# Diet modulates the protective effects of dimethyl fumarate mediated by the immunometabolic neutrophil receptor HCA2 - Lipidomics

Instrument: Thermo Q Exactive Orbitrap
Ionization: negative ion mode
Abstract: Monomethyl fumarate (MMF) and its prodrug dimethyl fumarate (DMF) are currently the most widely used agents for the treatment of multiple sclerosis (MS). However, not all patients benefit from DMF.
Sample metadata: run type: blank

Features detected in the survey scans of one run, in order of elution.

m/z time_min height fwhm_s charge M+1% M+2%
672.907 29.40 2.1e4 78 - - -
1212.994 29.40 2.1e4 13 - - -
944.661 29.40 2.0e4 9 - - -
483.797 29.40 1.9e4 54 - - -
1207.794 29.40 1.8e4 10 - - -
752.460 29.40 1.7e4 10 - - -
665.845 29.40 1.5e4 13 - - -
987.068 29.42 2.4e4 35 - - -
1025.804 29.42 2.1e4 9 - - -
663.848 29.42 2.0e4 38 - - -
904.874 29.42 1.5e4 18 - - -
673.449 29.44 2.7e4 10 - - -
1139.807 29.44 2.2e4 37 - - -
1192.754 29.44 2.2e4 23 - - -
604.872 29.44 2.0e4 18 - - -
647.861 29.44 1.9e4 20 - - -
479.803 29.44 1.7e4 12 - - -
1123.774 29.44 1.4e4 12 - - -
1405.751 29.47 2.5e4 13 - - -
1432.780 29.47 2.4e4 43 - - -
1148.813 29.47 2.0e4 13 - - -
1608.709 29.49 1.9e4 18 - - -
1022.798 29.51 2.6e4 33 - - -
876.868 29.51 2.3e4 39 - - -
799.823 29.51 2.2e4 31 - - -
537.769 29.53 2.2e4 11 - - -
963.330 29.53 2.1e4 9 - - -
821.841 29.53 2.1e4 12 - - -
1054.866 29.53 1.5e4 5 - - -
380.885 29.56 1.7e4 9 - - -
729.477 29.56 1.6e4 5 - - -
716.461 29.58 2.4e4 19 - - -
634.889 29.58 2.4e4 12 - - -
851.093 29.58 2.4e4 68 - - -
740.894 29.58 2.2e4 18 - - -
774.543 29.60 2.2e4 38 - - -
1106.311 29.60 1.8e4 18 - - -
692.447 29.60 1.5e4 13 - - -
954.806 29.62 2.3e4 12 - - -
812.603 29.62 2.2e4 6 - - -
916.854 29.62 2.0e4 8 - - -
804.818 29.62 1.9e4 13 - - -
434.893 29.64 2.2e4 10 - - -
767.866 29.64 2.1e4 8 - - -
924.786 29.64 1.8e4 45 - - -
810.861 29.67 2.8e4 26 - - -
1163.804 29.67 2.7e4 59 - - -
718.444 29.67 2.3e4 39 - - -
903.846 29.67 2.1e4 12 - - -
744.493 29.67 1.9e4 17 - - -
788.812 29.67 1.8e4 9 - - -
704.897 29.69 2.5e4 30 - - -
1285.763 29.69 2.4e4 34 - - -
976.767 29.69 2.2e4 12 - - -
757.543 29.69 1.8e4 8 - - -
1095.818 29.71 2.7e4 19 - - -
970.827 29.71 2.5e4 92 - - -
704.816 29.71 2.5e4 96 - - -
736.829 29.71 2.3e4 76 - - -
808.880 29.71 2.3e4 18 - - -
735.461 29.71 2.1e4 30 - - -
702.105 29.71 2.0e4 18 - - -
1240.023 29.73 2.7e4 24 - - -
1106.803 29.73 2.6e4 18 - - -
910.677 29.73 2.6e4 26 - - -
1251.056 29.73 2.5e4 38 - - -
1184.961 29.73 2.5e4 19 - - -
1127.901 29.73 2.5e4 46 1 98 -
1364.791 29.73 2.4e4 28 - - -
1156.926 29.73 2.4e4 9 - - -
662.382 29.73 2.2e4 15 - - -
970.338 29.73 2.2e4 14 - - -
452.151 29.73 2.2e4 80 - - -
1462.705 29.73 2.1e4 14 - - -
742.874 29.73 2.1e4 19 - - -
944.661 29.73 2.0e4 11 - - -
1234.781 29.73 1.8e4 29 - - -
1192.755 29.76 2.7e4 24 - - -
1114.734 29.76 2.5e4 60 - - -
851.823 29.76 2.5e4 14 - - -
1008.781 29.76 2.5e4 18 - - -
715.848 29.76 2.3e4 36 - - -
668.842 29.76 2.3e4 125 - - -
1175.787 29.76 2.2e4 23 - - -
1099.299 29.76 2.1e4 11 - - -
1070.797 29.76 2.1e4 10 - - -
750.845 29.76 2.0e4 55 - - -
860.567 29.76 1.9e4 30 - - -
439.889 29.76 1.7e4 28 - - -
808.836 29.79 2.6e4 40 - - -
1100.798 29.79 2.3e4 18 - - -
1333.144 29.79 2.3e4 18 1 97 -
1073.814 29.79 2.2e4 26 - - -
1390.212 29.79 2.0e4 12 - - -
1260.748 29.79 2.0e4 15 - - -
868.357 29.79 1.9e4 10 - - -
827.352 29.79 1.7e4 14 - - -
1012.842 29.81 2.0e4 18 - - -
311.202 29.81 1.9e4 11 - - -
453.905 29.81 1.8e4 15 - - -
906.068 29.81 1.6e4 15 - - -
353.201 29.81 1.6e4 23 - - -
704.897 29.83 2.0e4 23 - - -
991.809 29.87 2.6e4 26 - - -
1283.788 29.87 2.2e4 16 - - -
633.789 29.87 2.1e4 16 - - -
1166.792 29.87 2.1e4 12 2 81 -
740.894 29.87 1.8e4 19 - - -
889.830 29.87 1.7e4 22 - - -
821.842 29.87 1.7e4 9 - - -
673.449 29.90 1.8e4 10 - - -
1307.116 29.90 1.8e4 11 - - -
1123.768 29.90 1.7e4 12 - - -
702.876 29.92 2.0e4 36 - - -
1166.966 29.92 1.8e4 15 - - -
684.746 29.92 1.5e4 13 - - -
908.778 29.94 2.2e4 46 - - -
566.901 29.94 1.9e4 19 - - -
688.741 29.94 1.5e4 16 - - -
502.845 29.96 2.6e4 14 - - -
780.878 29.96 1.8e4 22 - - -
1174.792 29.96 1.7e4 8 - - -
1608.704 29.98 2.4e4 16 - - -
1286.772 29.98 2.0e4 14 - - -
439.102 29.98 1.9e4 12 - - -
1067.804 29.98 1.8e4 15 - - -
1005.825 30.00 2.6e4 26 - - -
1098.806 30.00 2.4e4 10 - - -
634.889 30.00 2.3e4 36 - - -
1268.057 30.00 1.9e4 23 - - -
1139.806 30.00 1.7e4 12 - - -
502.780 30.00 1.7e4 20 - - -
1003.787 30.00 1.5e4 11 - - -
674.725 30.03 2.7e4 16 - - -
569.854 30.03 2.0e4 14 - - -
760.779 30.03 2.0e4 23 - - -
788.811 30.03 1.8e4 10 - - -
469.781 30.03 1.7e4 25 - - -
1036.811 30.05 2.5e4 10 - - -
692.447 30.05 2.0e4 8 - - -
837.750 30.05 1.7e4 8 - - -
1051.776 30.07 2.5e4 59 - - -
1231.791 30.07 2.3e4 30 - - -
970.826 30.07 2.2e4 23 - - -
1285.763 30.07 2.2e4 27 - - -
963.328 30.07 2.1e4 26 - - -
986.878 30.07 2.1e4 15 - - -
1223.026 30.07 1.6e4 10 - - -
959.711 30.07 1.5e4 23 - - -
755.747 30.09 2.2e4 23 - - -
1093.790 30.09 2.0e4 12 - - -
944.662 30.09 2.0e4 37 - - -
740.850 30.09 1.9e4 15 - - -
1123.776 30.09 1.9e4 18 - - -
900.840 30.09 1.8e4 12 - - -
984.841 30.09 1.7e4 10 - - -
1212.993 30.09 1.6e4 11 - - -
1554.735 30.12 2.8e4 83 - - -
1269.770 30.12 2.8e4 67 - - -
846.584 30.12 2.1e4 14 - - -
744.493 30.12 2.1e4 30 - - -
1128.899 30.12 2.0e4 8 - - -
1333.144 30.12 2.0e4 14 1 123 -
1342.740 30.12 1.8e4 7 - - -
604.919 30.15 2.4e4 65 - - -
919.809 30.15 2.2e4 14 - - -
1173.799 30.15 2.2e4 18 - - -
1267.052 30.15 2.2e4 16 - - -
997.322 30.15 2.2e4 15 - - -
673.449 30.15 2.1e4 24 - - -
1362.177 30.15 2.1e4 10 - - -
868.356 30.15 2.1e4 12 - - -
916.852 30.15 1.8e4 19 - - -
565.800 30.15 1.7e4 15 - - -
821.499 30.15 1.6e4 23 - - -
804.818 30.17 2.5e4 27 - - -
1163.804 30.17 2.4e4 18 - - -
1432.777 30.17 2.3e4 7 - - -
971.832 30.17 2.1e4 12 - - -
1265.982 30.17 1.9e4 26 - - -
742.874 30.19 2.2e4 14 - - -
851.824 30.21 2.2e4 9 - - -
1156.929 30.23 2.8e4 35 - - -
1044.753 30.23 2.3e4 16 - - -
987.797 30.23 2.3e4 29 - - -
1098.866 30.23 2.2e4 37 - - -
519.149 30.23 1.9e4 12 - - -
639.858 30.23 1.8e4 12 - - -
662.381 30.23 1.7e4 21 - - -
911.808 30.23 1.6e4 9 - - -
480.954 30.26 2.3e4 43 - - -
1218.784 30.26 2.1e4 24 - - -
650.776 30.26 1.9e4 13 - - -
439.102 30.26 1.8e4 8 - - -
636.828 30.26 1.7e4 14 - - -
940.793 30.28 2.3e4 16 - - -
838.080 30.28 2.3e4 27 - - -
970.339 30.28 2.2e4 12 - - -
646.940 30.28 2.1e4 40 - - -
311.202 30.28 1.8e4 25 - - -
